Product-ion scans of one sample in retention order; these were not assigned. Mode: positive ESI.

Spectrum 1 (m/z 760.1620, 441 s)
184.0739 -> I=999
618.5529 -> I=72
619.5564 -> I=45
185.0769 -> I=38
125.0007 -> I=28

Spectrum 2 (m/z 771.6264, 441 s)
630.5505 -> I=999
629.5497 -> I=147
341.3060 -> I=85
342.3096 -> I=80

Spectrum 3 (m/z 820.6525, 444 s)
762.5976 -> I=999
679.5634 -> I=202
184.0739 -> I=188

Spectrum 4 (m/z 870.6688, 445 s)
812.6133 -> I=999
870.6688 -> I=173
184.0743 -> I=121
630.5488 -> I=71
771.5689 -> I=68
629.5455 -> I=24
810.5202 -> I=23

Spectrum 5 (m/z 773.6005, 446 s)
632.5602 -> I=999
630.5528 -> I=225
631.5581 -> I=210
184.0745 -> I=92
342.3098 -> I=56
343.3123 -> I=46
341.3068 -> I=27
344.3147 -> I=21

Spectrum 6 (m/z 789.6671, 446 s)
184.0744 -> I=999
185.0768 -> I=360
787.0880 -> I=194
125.0015 -> I=96
184.9645 -> I=62
184.8526 -> I=56
525.3740 -> I=49
86.0991 -> I=40
524.3702 -> I=32
606.5519 -> I=28

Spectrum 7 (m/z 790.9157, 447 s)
184.0748 -> I=999
185.0777 -> I=513
186.0793 -> I=245
788.0851 -> I=105
125.0012 -> I=63
86.0988 -> I=25

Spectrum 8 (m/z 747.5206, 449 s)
606.5514 -> I=999
605.5501 -> I=255
604.6125 -> I=25
608.1656 -> I=23

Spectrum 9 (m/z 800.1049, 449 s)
184.0733 -> I=999
788.6151 -> I=407
789.6175 -> I=365
606.5527 -> I=124
800.0934 -> I=103
658.5799 -> I=87
751.5281 -> I=56
627.5279 -> I=48
605.5494 -> I=45
657.5710 -> I=36
185.0771 -> I=29
124.9991 -> I=27
781.6506 -> I=24
628.5294 -> I=22
798.0555 -> I=21
656.5659 -> I=20

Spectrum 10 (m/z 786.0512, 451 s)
184.0745 -> I=999
644.5684 -> I=274
645.5723 -> I=47
605.5474 -> I=35
125.0003 -> I=32
767.6411 -> I=23

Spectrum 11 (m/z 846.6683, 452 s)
788.6151 -> I=999
846.6646 -> I=147
184.0745 -> I=135
705.5788 -> I=72

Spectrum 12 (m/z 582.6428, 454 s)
547.4686 -> I=999
311.2571 -> I=964
313.2713 -> I=493
339.2872 -> I=285
565.5607 -> I=221
283.2242 -> I=201
565.4787 -> I=164
309.2427 -> I=127
564.5390 -> I=76
270.2388 -> I=74
282.2789 -> I=65
565.5759 -> I=61
547.4310 -> I=60
83.0877 -> I=41
95.0882 -> I=41
337.2740 -> I=35
309.2628 -> I=34
219.1995 -> I=29
121.1045 -> I=28
109.1041 -> I=27
149.1323 -> I=24

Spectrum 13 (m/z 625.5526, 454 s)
625.5464 -> I=999
59.0627 -> I=318
590.5182 -> I=198
608.5316 -> I=103
327.2799 -> I=99
340.2906 -> I=70
339.2930 -> I=64
341.2981 -> I=64
589.5105 -> I=49
608.5672 -> I=45
354.2780 -> I=42
326.2800 -> I=42
325.2695 -> I=33
337.2817 -> I=31
326.2979 -> I=30
313.2663 -> I=30
311.2550 -> I=30
353.2695 -> I=28
326.3117 -> I=27
232.2180 -> I=23
301.2686 -> I=22
342.2975 -> I=21
382.2990 -> I=21
379.3135 -> I=21
326.2666 -> I=19
328.2858 -> I=15
323.2533 -> I=15
353.2905 -> I=12
197.1329 -> I=12
339.2759 -> I=12
329.2945 -> I=12
327.2321 -> I=12
300.2565 -> I=11
623.5594 -> I=11
608.5041 -> I=11
269.1912 -> I=11

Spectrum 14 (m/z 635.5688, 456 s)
313.2743 -> I=999
314.2785 -> I=927
600.5074 -> I=761
618.5173 -> I=706
311.2594 -> I=519
312.2624 -> I=496
362.2784 -> I=242
361.2742 -> I=183
364.2921 -> I=179
287.2384 -> I=175
288.2408 -> I=171
363.2914 -> I=137
340.2935 -> I=134
339.2899 -> I=129
269.2263 -> I=106
270.2287 -> I=99
203.1791 -> I=91
290.2572 -> I=64
289.2541 -> I=61
204.1828 -> I=48
366.3092 -> I=42
271.2417 -> I=42
272.2458 -> I=35
121.1020 -> I=34
133.1017 -> I=31
336.2629 -> I=27
95.0860 -> I=26
135.1167 -> I=26
365.3065 -> I=25
205.1957 -> I=25
119.0865 -> I=22
189.1649 -> I=22
171.1169 -> I=21
335.2561 -> I=21
239.2381 -> I=21
257.2468 -> I=20

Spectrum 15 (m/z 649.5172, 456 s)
649.5191 -> I=999
614.5196 -> I=183
632.5302 -> I=137
311.2571 -> I=53
312.2618 -> I=51
339.2928 -> I=37
378.3069 -> I=35
364.2918 -> I=32
326.2764 -> I=31
325.2726 -> I=29
337.2768 -> I=29
352.2892 -> I=24
338.2772 -> I=22
340.2972 -> I=22
377.3066 -> I=22
363.2952 -> I=18
350.2816 -> I=17
299.2633 -> I=16
349.2661 -> I=16
121.1015 -> I=16
351.2868 -> I=14
631.5469 -> I=12
631.6249 -> I=11
389.3131 -> I=10
304.2708 -> I=10
265.2489 -> I=10
393.3061 -> I=9
275.2455 -> I=9
290.2542 -> I=9
366.3180 -> I=8
631.5881 -> I=8
316.2753 -> I=8
647.4431 -> I=7
313.2722 -> I=7
109.1016 -> I=7
539.4926 -> I=6

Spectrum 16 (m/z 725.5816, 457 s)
725.5778 -> I=999
665.4569 -> I=252
59.0621 -> I=200
605.4333 -> I=154
542.4896 -> I=46
293.1765 -> I=36
295.1971 -> I=32
666.4874 -> I=27
610.5344 -> I=19
605.4684 -> I=19
269.2205 -> I=17
311.2993 -> I=14
690.5527 -> I=14
689.5109 -> I=14
665.4954 -> I=14
593.5198 -> I=13
379.3167 -> I=10
110.1069 -> I=8

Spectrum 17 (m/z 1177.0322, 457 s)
610.5399 -> I=999
575.5034 -> I=562
584.5255 -> I=409
339.2902 -> I=348
549.4879 -> I=315
311.2589 -> I=310
313.2745 -> I=221
593.5151 -> I=176
1177.0302 -> I=136
567.4975 -> I=57
285.2430 -> I=23

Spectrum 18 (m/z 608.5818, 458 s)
339.2901 -> I=999
573.4858 -> I=582
496.2689 -> I=463
341.3053 -> I=409
552.3343 -> I=381
309.2437 -> I=260
495.2674 -> I=187
311.2600 -> I=168
440.2096 -> I=153
591.4940 -> I=146
313.2717 -> I=135
439.2083 -> I=106
337.2758 -> I=93
233.1891 -> I=89
384.1399 -> I=76
608.5792 -> I=62
563.4961 -> I=61
299.2574 -> I=50
261.2209 -> I=45
283.2595 -> I=42
215.1938 -> I=41
285.2419 -> I=41
326.3051 -> I=39
328.0819 -> I=35
575.4869 -> I=31
575.5038 -> I=31
327.0867 -> I=29
135.1191 -> I=26
327.2965 -> I=25
235.2072 -> I=23
123.1184 -> I=22
267.2708 -> I=21

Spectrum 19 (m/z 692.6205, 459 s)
692.6186 -> I=999
100.1127 -> I=478
577.5205 -> I=102
632.4650 -> I=68
495.2638 -> I=42
83.0870 -> I=32
551.3287 -> I=29
607.3901 -> I=23
321.2100 -> I=22
322.2100 -> I=19
184.0717 -> I=19
439.2020 -> I=13
674.6359 -> I=13
55.0564 -> I=11
294.1854 -> I=11

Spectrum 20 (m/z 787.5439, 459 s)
184.0739 -> I=999
195.0365 -> I=300
185.0768 -> I=100
646.5762 -> I=39
632.5714 -> I=24
125.0003 -> I=22

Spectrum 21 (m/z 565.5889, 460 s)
310.3114 -> I=999
282.2804 -> I=906
309.3271 -> I=364
327.3380 -> I=332
281.2959 -> I=314
299.3067 -> I=303
547.5553 -> I=51
296.2967 -> I=43
563.7520 -> I=22

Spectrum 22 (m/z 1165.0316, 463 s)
610.5404 -> I=999
575.5038 -> I=506
339.2901 -> I=316
313.2737 -> I=222
1165.0352 -> I=213
537.4883 -> I=194
598.5404 -> I=185
572.5225 -> I=176
311.2590 -> I=151
566.5698 -> I=109
584.5225 -> I=107
563.5027 -> I=106
593.5140 -> I=79
549.4885 -> I=78
299.2577 -> I=77
565.5663 -> I=61
567.5737 -> I=54
337.2762 -> I=37
327.2885 -> I=30
581.5154 -> I=26

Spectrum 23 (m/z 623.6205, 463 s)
623.6167 -> I=999
59.0633 -> I=281
313.2738 -> I=160
314.2788 -> I=145
588.5072 -> I=126
565.5649 -> I=120
606.5168 -> I=47
299.2586 -> I=34
350.2790 -> I=31
300.2621 -> I=28
349.2751 -> I=20
276.2399 -> I=19
275.2360 -> I=19
310.3112 -> I=16
282.2776 -> I=14
354.3087 -> I=13
340.2932 -> I=13
621.6172 -> I=13
605.6010 -> I=12
258.2333 -> I=11
257.2276 -> I=11
327.3340 -> I=11
299.3086 -> I=10
309.3286 -> I=9
339.2891 -> I=9
353.3046 -> I=8
281.2951 -> I=7
327.2881 -> I=7
328.2954 -> I=7
364.2959 -> I=6

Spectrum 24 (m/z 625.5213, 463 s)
625.5150 -> I=999
590.5175 -> I=260
59.0630 -> I=170
565.5660 -> I=96
567.5688 -> I=74
339.2870 -> I=70
327.2870 -> I=54
338.2778 -> I=51
337.2765 -> I=41
340.2964 -> I=39
354.3091 -> I=35
566.5703 -> I=34
325.2679 -> I=33
311.2585 -> I=33
328.2913 -> I=30
608.5327 -> I=30
328.3422 -> I=29
607.5908 -> I=29
312.2623 -> I=28
60.0663 -> I=28
313.2719 -> I=24
314.2795 -> I=23
326.2765 -> I=22
310.3088 -> I=21
366.3046 -> I=19
300.2623 -> I=18
315.2797 -> I=16
566.5941 -> I=15
353.3064 -> I=15
269.2306 -> I=14
310.3373 -> I=14
316.2859 -> I=13
299.3069 -> I=12
623.6054 -> I=10
608.4952 -> I=10
607.5107 -> I=10

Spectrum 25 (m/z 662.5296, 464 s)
645.5312 -> I=999
340.2931 -> I=957
339.2881 -> I=712
341.2953 -> I=602
627.5245 -> I=589
363.2817 -> I=201
362.2771 -> I=172
288.2408 -> I=151
149.0234 -> I=110
289.2471 -> I=102
287.2354 -> I=89
270.2329 -> I=87
338.2790 -> I=80
361.2738 -> I=71
312.2599 -> I=62
313.2679 -> I=60
271.2365 -> I=56
203.1794 -> I=51
269.2255 -> I=51
337.2741 -> I=47
311.2587 -> I=44
389.2659 -> I=44
204.1844 -> I=42
364.2963 -> I=37
365.3014 -> I=29
111.1175 -> I=29
644.5257 -> I=27
626.5155 -> I=25
135.1177 -> I=24
367.3563 -> I=24
121.1028 -> I=22
205.1892 -> I=22
265.2560 -> I=21

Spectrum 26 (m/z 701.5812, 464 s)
701.5742 -> I=999
184.0732 -> I=148
59.0626 -> I=143
339.2944 -> I=77
684.5340 -> I=43
666.5699 -> I=36
387.2896 -> I=28
445.3261 -> I=22
379.2599 -> I=20
616.4941 -> I=17
568.5755 -> I=17
299.2552 -> I=16
380.3110 -> I=14
355.3153 -> I=13
641.5021 -> I=12
463.3272 -> I=10
189.1364 -> I=10
269.2461 -> I=8
178.0585 -> I=6

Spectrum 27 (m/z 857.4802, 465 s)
857.4807 -> I=999
195.0373 -> I=823
799.6633 -> I=168
657.5850 -> I=125
184.0734 -> I=82
116.9683 -> I=58
799.6971 -> I=28
854.7889 -> I=25
797.5303 -> I=21
758.5735 -> I=20

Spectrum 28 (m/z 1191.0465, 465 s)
610.5401 -> I=999
598.5391 -> I=566
575.5030 -> I=476
563.5027 -> I=354
339.2897 -> I=324
313.2741 -> I=259
1191.0475 -> I=205
311.2582 -> I=122
299.2589 -> I=75
581.5125 -> I=73
636.5546 -> I=72
337.2750 -> I=68
593.5115 -> I=63
325.2752 -> I=53
327.2902 -> I=35
601.5187 -> I=23

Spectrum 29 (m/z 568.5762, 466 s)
568.5744 -> I=999
284.2879 -> I=167
311.3167 -> I=165
283.2830 -> I=150
312.3176 -> I=134
550.5560 -> I=84
282.2891 -> I=71
310.3210 -> I=70
313.3208 -> I=48
329.3415 -> I=41
300.3106 -> I=39
285.2882 -> I=37
301.3152 -> I=34
328.3391 -> I=33
302.3140 -> I=27
330.3490 -> I=22
309.3255 -> I=19
299.3090 -> I=15
281.2953 -> I=14
327.3388 -> I=11
266.2847 -> I=10
532.5315 -> I=9

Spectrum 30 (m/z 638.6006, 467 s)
603.5251 -> I=999
340.2943 -> I=513
339.2872 -> I=459
341.2973 -> I=341
338.2786 -> I=297
621.5369 -> I=261
337.2750 -> I=139
312.2626 -> I=49
366.3092 -> I=46
313.2665 -> I=37
602.5208 -> I=37
367.3118 -> I=37
311.2589 -> I=31
601.5192 -> I=27
365.3044 -> I=25
264.2419 -> I=23

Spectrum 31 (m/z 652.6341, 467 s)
565.5677 -> I=999
652.6345 -> I=281
310.3113 -> I=105
282.2790 -> I=102
327.3387 -> I=90
309.3286 -> I=63
281.2961 -> I=61
299.3081 -> I=60
59.0625 -> I=31
634.6024 -> I=25

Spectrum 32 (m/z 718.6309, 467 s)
718.6308 -> I=999
577.5179 -> I=509
100.1134 -> I=357
184.0730 -> I=139
658.4819 -> I=78
603.5403 -> I=46
320.1932 -> I=26
319.1926 -> I=25
603.5161 -> I=23
83.0876 -> I=23
321.2124 -> I=15
341.3000 -> I=14
322.2145 -> I=14

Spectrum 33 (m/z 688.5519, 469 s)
671.5309 -> I=999
149.0240 -> I=340
314.2790 -> I=132
653.5369 -> I=123
340.2939 -> I=116
393.3731 -> I=101
313.2750 -> I=96
389.2681 -> I=80
315.2823 -> I=63
265.2529 -> I=58
341.2948 -> I=55
339.2896 -> I=55
415.3142 -> I=52
111.1180 -> I=50
414.3101 -> I=46
366.3097 -> I=45
167.0340 -> I=44
541.3887 -> I=40
283.2677 -> I=37
364.2925 -> I=28
388.2938 -> I=27
69.0725 -> I=27
367.3119 -> I=24
365.3068 -> I=23
261.1499 -> I=22
389.3004 -> I=21

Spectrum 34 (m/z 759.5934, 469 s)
195.0373 -> I=999
184.0746 -> I=768
565.5657 -> I=95
116.9687 -> I=89
185.0773 -> I=84
618.5605 -> I=30
757.1547 -> I=28
125.0008 -> I=25

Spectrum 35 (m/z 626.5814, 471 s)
591.5256 -> I=999
340.2945 -> I=335
326.2790 -> I=285
341.2976 -> I=243
327.2823 -> I=202
339.2902 -> I=179
325.2744 -> I=156
609.5383 -> I=106
590.5220 -> I=33
354.3071 -> I=25
312.2617 -> I=22
589.5229 -> I=22
355.3135 -> I=21

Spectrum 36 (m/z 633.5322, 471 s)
633.5259 -> I=999
615.5912 -> I=414
262.2542 -> I=303
629.5143 -> I=240
615.5480 -> I=102
597.6012 -> I=100
263.2544 -> I=89
232.2138 -> I=42

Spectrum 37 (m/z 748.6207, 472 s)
748.6154 -> I=999
607.5669 -> I=255
184.0753 -> I=237
746.2143 -> I=8

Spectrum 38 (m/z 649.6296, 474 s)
649.6320 -> I=999
614.5222 -> I=434
632.5325 -> I=413
313.2751 -> I=393
314.2784 -> I=349
327.2892 -> I=314
328.2929 -> I=294
340.2936 -> I=256
339.2871 -> I=208
631.6187 -> I=150
325.2742 -> I=125
326.2793 -> I=117
59.0633 -> I=105
362.2772 -> I=71
287.2399 -> I=70
350.2778 -> I=59
361.2777 -> I=56
591.5815 -> I=56
269.2248 -> I=51
203.1797 -> I=46
364.2923 -> I=46
375.2881 -> I=45
376.2948 -> I=39
289.2516 -> I=35
288.2394 -> I=31
191.1833 -> I=31
275.2371 -> I=30
342.3063 -> I=28
271.2423 -> I=27
204.1872 -> I=26
257.2495 -> I=26
299.2581 -> I=25
522.4768 -> I=25
290.2515 -> I=24
349.2687 -> I=24
302.2532 -> I=23

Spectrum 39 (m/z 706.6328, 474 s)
184.0735 -> I=999
100.1137 -> I=293
565.5588 -> I=148
88.0789 -> I=67
339.2896 -> I=58
565.5261 -> I=54
646.4861 -> I=51
125.0017 -> I=39
591.5450 -> I=36
307.2060 -> I=26
646.4569 -> I=26
185.0801 -> I=22
565.5811 -> I=22

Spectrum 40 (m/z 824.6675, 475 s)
683.5945 -> I=999
184.0741 -> I=223
765.5383 -> I=55
813.6717 -> I=53
630.5161 -> I=44
641.5508 -> I=42
395.3550 -> I=41
765.6054 -> I=23

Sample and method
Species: Homo sapiens
Method: positive mode QTOF
Strain: Huh-7
Material: cultured liver cells
Data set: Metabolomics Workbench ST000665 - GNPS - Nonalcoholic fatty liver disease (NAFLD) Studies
